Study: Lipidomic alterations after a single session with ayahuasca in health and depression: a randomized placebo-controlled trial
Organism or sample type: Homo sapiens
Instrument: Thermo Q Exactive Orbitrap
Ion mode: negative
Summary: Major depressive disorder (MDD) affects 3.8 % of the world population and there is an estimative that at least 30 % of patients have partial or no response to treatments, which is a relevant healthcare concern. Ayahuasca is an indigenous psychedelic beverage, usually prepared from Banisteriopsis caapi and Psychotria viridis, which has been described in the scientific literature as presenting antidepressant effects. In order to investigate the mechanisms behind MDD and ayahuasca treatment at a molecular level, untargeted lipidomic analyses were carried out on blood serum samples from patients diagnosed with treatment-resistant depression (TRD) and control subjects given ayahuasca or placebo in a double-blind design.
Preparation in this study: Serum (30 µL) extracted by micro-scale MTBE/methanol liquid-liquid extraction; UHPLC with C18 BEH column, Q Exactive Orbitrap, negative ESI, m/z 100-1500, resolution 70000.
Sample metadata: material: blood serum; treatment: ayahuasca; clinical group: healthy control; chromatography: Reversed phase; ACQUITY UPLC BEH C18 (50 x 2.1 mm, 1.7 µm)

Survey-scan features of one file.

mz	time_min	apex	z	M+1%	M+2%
459.2601	10.86	2.2e5	-	-	-
325.2386	10.86	2.1e5	-	-	-
610.3884	10.87	4.1e5	-	-	-
621.0015	10.87	3.0e5	-	-	-
252.9789	10.87	2.9e5	-	-	-
289.1297	10.87	2.4e5	-	-	-
402.0000	10.87	2.2e5	-	-	-
674.9249	10.87	2.0e5	-	-	-
332.8840	10.87	2.0e5	-	-	-
647.6349	10.87	1.9e5	-	-	-
416.9420	10.88	2.9e5	-	-	-
309.2050	10.88	2.3e5	-	-	-
764.5237	10.88	2.2e5	-	-	-
345.1922	10.88	1.9e5	-	-	-
361.2236	10.88	1.9e5	-	-	-
378.9853	10.88	1.8e5	-	-	-
492.9624	10.90	3.5e5	-	-	-
379.1559	10.90	2.9e5	-	-	-
144.1110	10.90	2.7e5	-	-	-
605.4635	10.90	2.7e5	-	-	-
156.9442	10.90	2.4e5	-	-	-
676.2932	10.90	2.3e5	-	-	-
254.9066	10.90	2.0e5	-	-	-
297.0082	10.91	3.6e5	-	-	-
327.2541	10.91	2.5e5	-	-	-
353.9296	10.91	2.3e5	-	-	-
549.3653	10.92	2.8e5	-	-	-
285.1708	10.92	2.5e5	-	-	-
429.2131	10.92	2.4e5	-	-	-
314.9807	10.92	2.4e5	-	-	-
150.0018	10.92	1.9e5	-	-	-
104.3034	10.92	1.6e5	-	-	-
529.4629	10.93	3.6e5	-	-	-
287.0447	10.93	2.6e5	-	-	-
217.0885	10.93	2.5e5	-	-	-
415.1976	10.93	2.1e5	-	-	-
747.7236	10.94	3.9e5	-	-	-
334.9930	10.94	3.4e5	-	-	-
611.3876	10.94	2.5e5	-	-	-
275.0264	10.94	2.3e5	-	-	-
429.2497	10.94	2.2e5	-	-	-
301.2023	10.94	2.1e5	-	-	-
792.7536	10.94	2.1e5	-	-	-
199.1341	10.94	2.0e5	-	-	-
670.5751	10.96	3.8e5	-	-	-
224.0234	10.96	2.8e5	-	-	-
643.5553	10.96	2.8e5	-	-	-
478.9856	10.96	2.4e5	-	-	-
651.2468	10.96	2.1e5	-	-	-
198.9756	10.97	2.6e5	-	-	-
315.1812	10.97	2.6e5	-	-	-
257.0522	10.97	2.3e5	-	-	-
333.1923	10.97	2.1e5	-	-	-
433.2081	10.98	2.4e5	-	-	-
952.8287	10.98	2.4e5	-	-	-
925.8103	10.99	3.9e5	-	-	-
469.0295	10.99	3.7e5	-	-	-
760.4050	10.99	2.2e5	-	-	-
229.1447	10.99	2.1e5	-	-	-
787.7550	10.99	1.9e5	-	-	-
627.5599	11.00	3.7e5	-	-	-
746.5138	11.00	3.6e5	-	-	-
158.1267	11.00	2.7e5	-	-	-
211.1341	11.00	2.5e5	-	-	-
485.3092	11.00	1.9e5	-	-	-
383.2805	11.00	1.8e5	-	-	-
682.5911	11.01	3.9e5	-	-	-
203.9827	11.01	2.6e5	-	-	-
500.9162	11.01	2.4e5	-	-	-
338.2396	11.01	2.4e5	-	-	-
437.4365	11.03	3.8e5	-	-	-
759.4035	11.03	3.0e5	-	-	-
709.6096	11.03	2.5e5	-	-	-
215.1290	11.03	2.1e5	-	-	-
202.0294	11.04	3.7e5	-	-	-
833.7971	11.04	2.8e5	-	-	-
394.1741	11.04	2.4e5	-	-	-
289.1297	11.04	1.8e5	-	-	-
853.5317	11.05	2.4e5	-	-	-
337.2055	11.05	2.1e5	-	-	-
889.5129	11.06	2.7e5	-	-	-
341.2333	11.06	2.3e5	-	-	-
457.2450	11.06	2.2e5	-	-	-
399.2030	11.06	1.9e5	-	-	-
517.3011	11.07	2.3e5	-	-	-
334.9929	11.07	2.2e5	-	-	-
140.9724	11.07	1.9e5	-	-	-
877.5311	11.09	2.9e5	-	-	-
367.2854	11.09	2.2e5	-	-	-
668.6031	11.09	2.1e5	-	-	-
379.1982	11.09	1.6e5	-	-	-
287.1865	11.10	1.9e5	-	-	-
203.9908	11.10	1.6e5	-	-	-
141.0112	11.11	3.7e5	-	-	-
931.5140	11.11	2.8e5	-	-	-
313.1295	11.11	2.3e5	-	-	-
327.1906	11.11	2.0e5	-	-	-
206.9946	11.12	2.6e5	-	-	-
422.3020	11.12	2.4e5	-	-	-
869.6126	11.12	2.3e5	-	-	-
